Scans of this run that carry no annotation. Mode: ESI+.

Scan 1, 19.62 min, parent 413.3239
Mass	INTENSITY
82.026	113
82.947	67
83.085	107
90.976	64
104.036	93
137.067	87
159.107	61
200.119	70
205.045	61
227.036	102
293.181	44
305.203	90
413.325	999

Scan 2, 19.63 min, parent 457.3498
Mass	INTENSITY
120.007	89
121.017	53
142.938	55
157.090	48
184.986	154
186.127	55
235.146	55
252.973	75
415.140	77
457.349	999

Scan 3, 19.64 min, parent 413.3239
Mass	INTENSITY
55.053	72
78.011	65
82.944	88
90.977	63
94.064	101
136.930	81
156.953	81
161.019	108
216.922	63
218.919	133
279.120	77
390.217	83
391.215	72
413.323	999

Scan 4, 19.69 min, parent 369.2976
Mass	INTENSITY
80.948	131
96.922	135
96.996	73
101.073	135
124.016	190
133.013	84
156.092	124
164.919	131
168.059	168
210.107	106
225.010	157
267.004	128
293.172	98
369.298	999

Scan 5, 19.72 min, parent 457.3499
Mass	INTENSITY
80.948	70
142.938	133
160.110	72
175.059	89
202.992	63
428.316	41
433.254	80
457.348	999

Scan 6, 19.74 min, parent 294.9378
Mass	INTENSITY
90.939	67
90.977	999
91.053	93
94.074	107
123.044	49
142.159	78
151.042	96
156.953	133
221.113	101

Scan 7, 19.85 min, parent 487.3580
Mass	INTENSITY
80.947	129
81.018	123
90.978	364
91.056	110
135.002	88
156.956	120
158.963	244
164.921	85
170.097	112
194.111	85
194.123	82
216.922	194
236.146	131
487.359	999

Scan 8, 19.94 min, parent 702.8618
Mass	INTENSITY
90.977	999
133.086	178
150.978	74
157.956	59
158.968	62
178.966	81
226.951	876
274.254	62
294.937	197
362.923	88
373.170	57
389.947	57
405.231	95
581.128	90

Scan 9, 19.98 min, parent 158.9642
Mass	INTENSITY
90.977	999
91.054	99
95.086	152

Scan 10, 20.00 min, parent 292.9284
Mass	INTENSITY
90.976	999
108.046	51
123.042	148
134.098	72
137.130	67
156.954	207
157.086	75
158.950	59
175.060	48
198.882	56
208.113	78
235.130	70
271.118	94

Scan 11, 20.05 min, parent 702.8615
Mass	INTENSITY
90.976	484
90.985	80
107.059	52
135.003	56
156.957	55
158.963	120
223.204	52
226.951	999
250.965	49
292.938	61
362.926	105
363.933	64
504.768	47
563.464	56

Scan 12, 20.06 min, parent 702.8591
Mass	INTENSITY
71.085	61
90.977	725
154.067	45
156.955	112
158.964	216
216.921	49
221.138	52
224.921	50
226.951	999
266.876	47
294.938	83
360.929	52
362.999	65
430.915	103

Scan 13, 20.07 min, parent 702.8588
Mass	INTENSITY
90.977	476
133.087	84
156.954	90
158.950	57
158.965	152
165.112	117
210.111	62
224.939	71
226.951	999
234.898	86
294.938	95
312.208	73
362.926	256
437.186	73

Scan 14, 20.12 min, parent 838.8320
Mass	INTENSITY
90.977	999
156.954	173
158.964	263
199.143	145
226.954	841
227.957	139
242.930	121
266.871	111
294.942	139
362.925	96
428.904	99
430.915	167
496.897	99
634.875	108

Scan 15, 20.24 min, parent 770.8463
Mass	INTENSITY
56.057	137
67.055	111
69.072	109
90.977	604
156.956	243
158.964	287
162.051	126
164.985	417
165.986	102
177.997	106
179.001	389
195.002	999
226.953	643
575.503	141

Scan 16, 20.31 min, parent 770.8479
Mass	INTENSITY
80.952	128
90.977	622
156.955	340
158.964	346
162.973	131
164.985	220
179.002	371
195.003	999
197.011	167
226.952	728
362.928	246
409.263	120
597.484	187
615.494	140

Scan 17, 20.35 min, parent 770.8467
Mass	INTENSITY
73.046	101
90.978	378
162.971	175
164.985	243
179.001	214
180.000	109
195.002	999
213.016	84
214.012	76
226.951	732
294.940	125
362.928	86
363.933	101
575.505	241

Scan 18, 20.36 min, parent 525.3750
Mass	INTENSITY
87.041	63
89.059	55
133.086	133
135.089	94
141.059	58
165.116	53
177.111	91
184.987	115
194.117	57
207.948	81
288.179	65
327.155	53
523.504	57
525.376	999

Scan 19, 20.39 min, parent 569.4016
Mass	INTENSITY
80.953	59
89.060	153
90.979	87
113.118	49
121.021	85
125.028	44
160.970	54
227.953	65
231.058	75
232.100	46
362.305	49
524.341	56
544.881	44
569.400	999

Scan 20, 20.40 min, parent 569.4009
Mass	INTENSITY
88.077	59
89.058	112
90.976	97
92.983	64
95.085	72
131.069	64
133.084	49
135.004	46
158.962	59
172.927	73
172.939	84
189.097	65
226.951	129
569.402	999

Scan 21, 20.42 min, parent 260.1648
Mass	INTENSITY
77.005	126
129.064	103
130.064	82
130.075	68
133.090	58
146.062	242
147.067	281
162.055	53
175.062	126
182.099	55
184.074	92
188.072	82
191.027	79
260.164	999

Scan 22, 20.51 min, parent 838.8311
Mass	INTENSITY
90.976	999
98.922	95
149.019	103
155.074	103
156.957	118
158.966	260
164.919	168
177.002	95
189.085	118
226.952	931
227.955	100
292.932	208
362.928	494
430.913	389

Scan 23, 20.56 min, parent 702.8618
Mass	INTENSITY
62.985	93
90.977	999
100.937	57
125.093	67
146.062	57
156.953	132
158.964	241
166.923	61
183.086	87
211.089	59
224.941	169
226.952	930
360.917	83
362.934	104

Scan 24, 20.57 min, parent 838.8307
Mass	INTENSITY
90.976	979
129.957	82
158.966	122
159.969	91
174.940	118
188.026	102
224.944	107
226.952	999
252.975	142
294.938	198
345.234	91
362.925	318
430.914	134
498.899	109

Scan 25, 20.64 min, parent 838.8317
Mass	INTENSITY
90.977	732
142.939	200
156.953	213
158.963	239
162.097	126
216.926	132
226.952	999
227.954	168
292.932	135
294.951	113
362.925	358
430.914	496
574.848	110
598.775	119

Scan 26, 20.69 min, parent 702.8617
Mass	INTENSITY
89.063	40
90.977	336
107.970	35
133.086	33
156.956	90
158.964	105
186.918	38
224.942	48
226.953	999
227.954	71
292.931	70
360.916	36
362.926	91
700.975	42

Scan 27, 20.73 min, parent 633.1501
Mass	INTENSITY
73.047	15
90.977	121
156.955	44
158.965	56
158.978	23
165.113	44
224.941	89
226.951	631
252.181	18
292.930	66
360.931	16
430.909	16
608.737	26
633.148	999

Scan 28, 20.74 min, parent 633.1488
Mass	INTENSITY
73.049	22
90.978	148
156.953	32
158.963	48
165.112	16
194.114	16
224.943	20
226.951	508
227.954	23
267.025	15
292.927	53
294.939	19
631.453	16
633.149	999

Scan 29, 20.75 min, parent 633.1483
Mass	INTENSITY
73.046	19
89.058	11
90.976	124
104.989	11
151.043	11
156.955	35
158.966	46
165.111	11
223.062	15
224.942	38
226.953	337
283.053	13
292.928	35
633.150	999

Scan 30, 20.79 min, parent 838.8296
Mass	INTENSITY
57.034	113
90.976	999
91.003	85
135.002	89
156.954	445
158.965	287
226.952	630
258.905	78
292.933	89
294.937	96
360.916	109
362.925	227
430.919	174
496.889	80

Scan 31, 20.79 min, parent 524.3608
Mass	INTENSITY
67.014	30
89.059	43
90.976	75
131.072	42
142.938	104
156.957	31
184.985	56
226.951	42
252.974	42
256.204	35
327.198	38
496.475	38
522.504	70
524.360	999

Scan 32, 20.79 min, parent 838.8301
Mass	INTENSITY
90.977	999
106.949	66
120.089	87
156.954	191
158.964	465
161.022	56
224.942	105
226.952	478
228.955	66
266.872	98
292.929	95
362.929	124
428.903	60
430.914	280

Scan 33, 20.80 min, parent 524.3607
Mass	INTENSITY
133.086	69
135.100	56
142.940	86
156.955	50
165.110	46
181.105	47
190.954	44
216.083	62
252.971	59
265.956	44
319.199	70
320.954	76
322.929	50
524.360	999

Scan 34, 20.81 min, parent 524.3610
Mass	INTENSITY
80.949	45
128.953	41
129.989	45
133.083	52
142.935	55
144.933	47
158.102	64
166.918	48
194.116	128
210.113	71
252.972	55
300.895	45
522.503	92
524.361	999

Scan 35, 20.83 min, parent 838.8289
Mass	INTENSITY
80.948	203
90.977	999
98.098	69
156.955	306
158.950	80
158.962	132
164.921	115
167.986	67
226.951	835
227.953	86
292.928	142
294.936	75
430.914	239
502.091	73

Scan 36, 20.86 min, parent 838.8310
Mass	INTENSITY
90.976	999
156.954	200
158.964	298
164.920	81
226.951	560
266.871	57
292.935	98
301.073	61
304.852	67
359.969	52
362.927	256
430.917	86
449.781	54
566.892	64

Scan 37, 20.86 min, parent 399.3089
Mass	INTENSITY
121.024	79
129.986	105
146.932	97
149.096	82
156.963	149
165.112	76
173.107	91
194.039	120
194.115	94
206.898	146
237.167	108
312.174	91
339.184	79
399.309	999

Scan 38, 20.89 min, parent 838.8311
Mass	INTENSITY
90.977	999
156.953	359
158.964	410
162.940	101
184.986	146
226.950	778
252.911	68
294.939	124
362.925	269
364.990	70
428.903	93
430.916	364
496.887	104
611.858	77

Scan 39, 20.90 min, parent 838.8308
Mass	INTENSITY
90.977	999
144.931	96
156.957	121
158.964	338
170.969	121
226.952	769
227.029	108
292.931	101
294.943	131
360.909	136
362.928	293
430.910	164
430.963	101
494.779	98

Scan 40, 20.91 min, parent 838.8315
Mass	INTENSITY
90.977	999
91.979	120
135.004	97
156.954	284
158.964	113
159.965	95
213.010	83
226.952	767
229.095	97
294.934	124
362.926	440
420.888	86
430.912	300
498.897	160

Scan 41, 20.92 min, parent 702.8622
Mass	INTENSITY
89.063	88
90.976	692
156.954	265
158.964	156
162.943	56
176.996	83
224.943	70
226.950	999
227.956	61
228.173	58
292.929	154
294.942	114
324.838	53
430.919	66

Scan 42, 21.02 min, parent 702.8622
Mass	INTENSITY
90.977	733
129.051	41
156.955	74
158.965	129
180.963	54
218.922	49
224.942	59
226.951	999
292.931	173
294.938	87
362.927	99
430.920	55
432.803	43
700.970	51

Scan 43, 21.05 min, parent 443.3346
Mass	INTENSITY
123.124	96
156.951	55
162.130	58
187.090	58
202.071	73
220.109	65
261.129	63
276.906	53
315.188	45
358.266	73
441.356	106
441.433	48
443.335	999

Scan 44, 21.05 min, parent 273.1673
Mass	INTENSITY
80.946	110
134.098	75
136.008	65
167.974	113
168.037	116
172.073	133
232.127	55
273.168	999

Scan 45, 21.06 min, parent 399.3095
Mass	INTENSITY
80.949	99
81.018	78
94.025	154
101.069	69
147.002	63
166.114	126
184.986	72
188.054	65
194.117	67
240.994	74
283.117	65
333.244	57
384.218	97
399.307	999

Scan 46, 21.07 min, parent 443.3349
Mass	INTENSITY
156.081	38
158.962	82
170.971	35
171.118	37
172.110	59
236.144	31
257.133	29
351.147	52
377.225	45
414.294	34
430.274	46
441.353	122
443.334	999

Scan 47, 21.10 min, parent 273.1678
Mass	INTENSITY
99.079	135
119.072	172
124.091	65
186.129	126
219.171	46
248.094	74
257.116	74
273.167	999

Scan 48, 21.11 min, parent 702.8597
Mass	INTENSITY
87.043	59
90.977	577
96.931	46
151.085	38
158.964	226
224.942	109
226.951	999
226.972	40
227.954	66
292.926	73
294.938	96
360.914	57
362.924	82
362.968	35

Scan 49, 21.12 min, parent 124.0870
Mass	INTENSITY
64.926	87
82.065	213
83.061	274
84.043	105
105.069	108
106.062	144
124.089	999

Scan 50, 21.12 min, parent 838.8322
Mass	INTENSITY
90.977	999
129.985	95
142.941	182
156.954	227
158.966	191
194.113	124
224.941	85
226.950	787
292.933	214
294.938	310
360.919	90
362.927	266
430.914	419
496.892	130

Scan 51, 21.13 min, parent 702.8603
Mass	INTENSITY
82.065	87
90.977	737
156.954	102
158.965	228
177.046	52
226.951	999
256.939	59
292.927	147
294.935	68
362.930	115
372.867	74
428.909	49
431.354	50
700.676	49

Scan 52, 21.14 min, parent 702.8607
Mass	INTENSITY
89.060	54
90.977	713
156.955	141
158.964	331
174.091	66
226.953	999
227.952	61
228.953	60
292.927	86
306.941	70
362.928	141
487.022	64
543.313	54
700.668	59

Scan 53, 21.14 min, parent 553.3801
Mass	INTENSITY
90.977	29
106.954	41
117.056	24
120.988	29
142.938	35
211.128	25
282.900	53
327.297	24
355.069	25
381.339	25
385.252	29
418.866	28
551.534	45
553.381	999

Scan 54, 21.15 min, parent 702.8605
Mass	INTENSITY
71.084	40
74.044	45
89.058	44
90.977	493
156.954	65
158.964	133
170.969	49
224.941	55
226.952	999
292.929	42
294.937	65
362.927	66
417.225	39
700.658	45

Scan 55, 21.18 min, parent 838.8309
Mass	INTENSITY
57.069	98
90.976	999
139.075	96
156.954	706
158.948	83
158.966	332
200.956	85
226.952	855
292.927	103
362.928	332
372.952	83
428.903	94
430.918	125
498.876	94

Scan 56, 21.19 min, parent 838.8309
Mass	INTENSITY
58.066	63
90.976	999
106.952	66
156.956	81
158.964	259
164.924	87
176.067	57
226.951	609
292.937	67
294.940	73
362.931	87
428.903	87
430.916	165
836.491	151

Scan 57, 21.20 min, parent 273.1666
Mass	INTENSITY
80.946	86
125.071	92
139.074	77
195.100	126
206.900	68
214.994	55
258.129	65
273.166	999

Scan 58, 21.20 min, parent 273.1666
Mass	INTENSITY
130.066	120
141.072	53
175.059	78
185.082	81
196.112	67
273.168	999

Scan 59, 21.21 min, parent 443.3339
Mass	INTENSITY
93.058	118
114.097	118
156.953	130
160.111	89
164.917	130
170.970	64
174.939	102
240.916	76
241.113	83
306.960	156
328.163	80
404.301	102
441.318	86
443.335	999

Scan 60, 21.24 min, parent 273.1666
Mass	INTENSITY
55.053	108
101.071	102
109.077	85
118.071	94
146.060	88
147.069	40
188.073	88
190.114	88
194.131	105
217.044	60
273.169	999

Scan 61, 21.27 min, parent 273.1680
Mass	INTENSITY
129.104	111
141.050	70
175.061	75
187.062	52
215.053	72
256.262	52
258.131	60
273.166	999

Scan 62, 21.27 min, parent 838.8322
Mass	INTENSITY
90.977	788
156.955	385
158.964	102
210.107	64
226.951	999
292.928	62
294.948	53
362.927	334
399.910	56
428.906	153
430.914	356
496.890	53
593.647	59
660.358	69

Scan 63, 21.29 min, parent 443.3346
Mass	INTENSITY
90.976	85
128.955	68
143.075	66
172.929	64
175.221	50
204.087	54
204.175	59
220.965	54
239.117	78
280.124	76
317.306	61
398.285	76
435.740	64
443.334	999

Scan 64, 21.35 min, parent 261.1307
Mass	INTENSITY
104.051	147
105.036	113
106.037	124
129.059	207
129.103	147
130.064	162
146.061	449
147.068	630
148.071	143
169.083	117
175.064	479
188.071	298
189.072	117
261.131	999

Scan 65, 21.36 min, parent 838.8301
Mass	INTENSITY
59.049	66
90.977	958
124.922	64
156.955	222
157.957	54
158.964	295
224.944	117
226.953	999
360.915	81
362.927	285
409.812	67
428.901	63
430.919	242
566.890	66

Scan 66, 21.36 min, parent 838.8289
Mass	INTENSITY
90.976	999
156.954	262
158.964	433
184.991	132
224.936	101
226.952	903
227.954	153
292.930	138
294.940	187
362.927	174
401.188	96
428.902	158
430.912	451
498.896	218

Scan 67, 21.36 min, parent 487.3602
Mass	INTENSITY
80.947	90
90.976	263
148.937	80
156.955	214
158.964	93
216.924	117
218.101	82
224.937	65
226.951	110
227.035	66
334.252	63
355.209	68
471.246	63
487.360	999

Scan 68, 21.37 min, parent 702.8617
Mass	INTENSITY
73.046	75
90.976	565
91.980	56
133.085	60
156.955	119
158.963	151
224.943	58
226.952	999
227.954	70
292.931	118
362.926	150
633.459	53
668.336	62
695.873	50

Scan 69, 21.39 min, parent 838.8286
Mass	INTENSITY
90.976	999
101.069	92
156.954	399
158.963	201
176.063	76
224.942	164
226.952	831
292.929	150
294.939	207
362.926	584
392.871	87
428.905	109
430.913	135
496.893	85

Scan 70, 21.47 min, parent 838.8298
Mass	INTENSITY
90.976	774
156.954	385
157.956	78
158.964	167
162.940	74
197.988	67
224.946	76
226.951	999
231.054	71
292.927	113
294.935	87
362.927	514
364.943	104
430.915	114

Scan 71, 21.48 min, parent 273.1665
Mass	INTENSITY
91.054	74
149.097	113
273.169	999

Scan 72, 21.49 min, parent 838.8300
Mass	INTENSITY
90.977	999
156.954	199
158.966	213
167.975	85
226.951	661
227.956	136
292.932	169
294.939	313
362.927	193
411.222	88
430.913	326
496.890	94
584.891	101
836.572	88

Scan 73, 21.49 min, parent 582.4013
Mass	INTENSITY
115.111	42
124.086	27
133.088	32
156.955	56
174.128	45
176.068	31
177.111	43
184.981	28
242.927	78
310.914	30
485.287	30
580.488	63
580.578	52
582.401	999

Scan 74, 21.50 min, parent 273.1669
Mass	INTENSITY
128.077	91
188.069	108
193.073	67
215.091	46
231.128	89
258.124	72
273.167	999

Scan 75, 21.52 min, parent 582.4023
Mass	INTENSITY
90.975	31
131.113	26
159.100	27
172.929	22
176.067	20
177.112	23
199.132	33
226.950	58
242.925	74
243.944	31
508.488	20
580.490	34
580.578	27
582.402	999

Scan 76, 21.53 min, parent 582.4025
Mass	INTENSITY
71.086	17
106.952	19
115.114	21
174.133	21
175.033	23
177.067	19
226.951	28
242.927	33
252.971	25
292.929	18
321.132	20
565.381	18
580.391	21
582.402	999

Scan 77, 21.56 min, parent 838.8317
Mass	INTENSITY
90.977	463
156.956	188
158.964	133
161.019	69
224.944	79
226.951	999
292.928	175
294.938	90
362.927	490
426.893	72
430.913	113
432.974	67
444.885	56
737.435	61

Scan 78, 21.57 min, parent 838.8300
Mass	INTENSITY
90.976	999
156.955	331
158.965	65
173.136	45
200.954	54
226.951	754
240.914	45
265.962	56
290.917	47
292.927	123
362.926	221
430.913	165
706.834	61
836.985	51

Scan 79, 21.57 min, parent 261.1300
Mass	INTENSITY
90.974	50
104.050	77
118.064	170
128.106	117
132.985	67
133.055	134
146.061	97
147.068	251
175.066	227
188.069	130
261.132	999

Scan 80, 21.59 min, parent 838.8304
Mass	INTENSITY
90.977	853
133.049	95
156.955	529
158.966	143
159.971	77
162.943	71
198.130	82
226.951	999
234.999	73
292.928	180
294.938	93
362.928	279
428.907	98
430.913	368

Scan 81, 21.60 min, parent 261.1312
Mass	INTENSITY
64.977	285
130.066	214
131.960	135
137.013	373
146.061	999
147.068	888
174.088	182
175.063	484
176.064	206
247.122	270
261.131	729

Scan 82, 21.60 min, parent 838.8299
Mass	INTENSITY
90.977	903
101.072	75
106.951	68
141.052	67
156.954	299
158.953	83
158.965	288
226.952	999
292.928	208
294.935	122
362.925	406
363.926	95
430.918	169
566.882	83

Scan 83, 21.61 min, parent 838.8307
Mass	INTENSITY
90.977	987
156.955	383
158.964	371
175.034	87
224.942	132
226.952	999
257.118	92
292.932	308
294.940	120
348.884	99
362.927	764
428.907	207
430.916	301
721.946	89

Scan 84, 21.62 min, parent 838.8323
Mass	INTENSITY
90.977	999
128.955	55
156.955	272
158.965	136
226.952	500
228.955	51
292.932	143
294.936	66
360.919	82
362.928	198
428.906	59
430.915	107
496.885	67
501.280	53

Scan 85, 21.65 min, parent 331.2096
Mass	INTENSITY
98.982	98
110.100	128
156.957	283
158.096	101
181.088	54
217.199	98
254.146	152
286.168	57
289.151	75
300.159	95
301.170	78
331.210	999

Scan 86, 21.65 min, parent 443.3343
Mass	INTENSITY
62.989	49
90.980	43
93.056	52
170.966	49
172.926	50
216.174	43
260.822	31
264.179	29
311.186	35
330.179	35
375.289	48
402.287	31
441.358	55
443.336	999

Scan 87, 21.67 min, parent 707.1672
Mass	INTENSITY
73.052	30
80.948	27
90.976	48
174.128	28
175.035	35
208.033	40
209.029	28
209.117	30
218.102	37
226.951	31
308.665	32
368.826	31
412.296	33
707.166	999

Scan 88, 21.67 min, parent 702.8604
Mass	INTENSITY
73.046	254
90.976	551
156.954	166
158.964	149
207.032	114
223.063	77
224.940	97
226.952	999
265.018	87
281.050	100
292.927	130
294.938	104
355.069	110
430.910	78

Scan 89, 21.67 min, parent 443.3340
Mass	INTENSITY
135.104	39
155.083	58
156.955	28
181.083	33
191.001	68
197.015	58
240.919	49
273.147	61
285.125	56
331.259	54
355.177	47
401.291	42
443.332	999

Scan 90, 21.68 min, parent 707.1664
Mass	INTENSITY
71.089	18
73.046	18
92.979	19
97.031	22
156.955	19
176.066	21
216.922	18
218.918	28
226.953	30
267.014	18
275.150	22
282.904	17
548.284	17
707.166	999

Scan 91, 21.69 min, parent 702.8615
Mass	INTENSITY
73.046	95
90.977	507
147.064	71
149.044	63
156.955	128
158.963	227
223.063	98
226.951	999
281.052	95
292.931	90
294.941	84
341.019	107
355.071	164
362.926	99

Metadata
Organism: Pseudomonas aeruginosa
Instrument: timsTOF Pro
Medium: LB medium
Strain: isolate F1959
Material: bacterial cell pellet
Method: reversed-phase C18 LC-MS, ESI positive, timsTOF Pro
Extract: methanol
Time: grown to OD600 about 2
Project: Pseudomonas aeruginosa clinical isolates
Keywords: Pseudomonas aeruginosa
MassIVE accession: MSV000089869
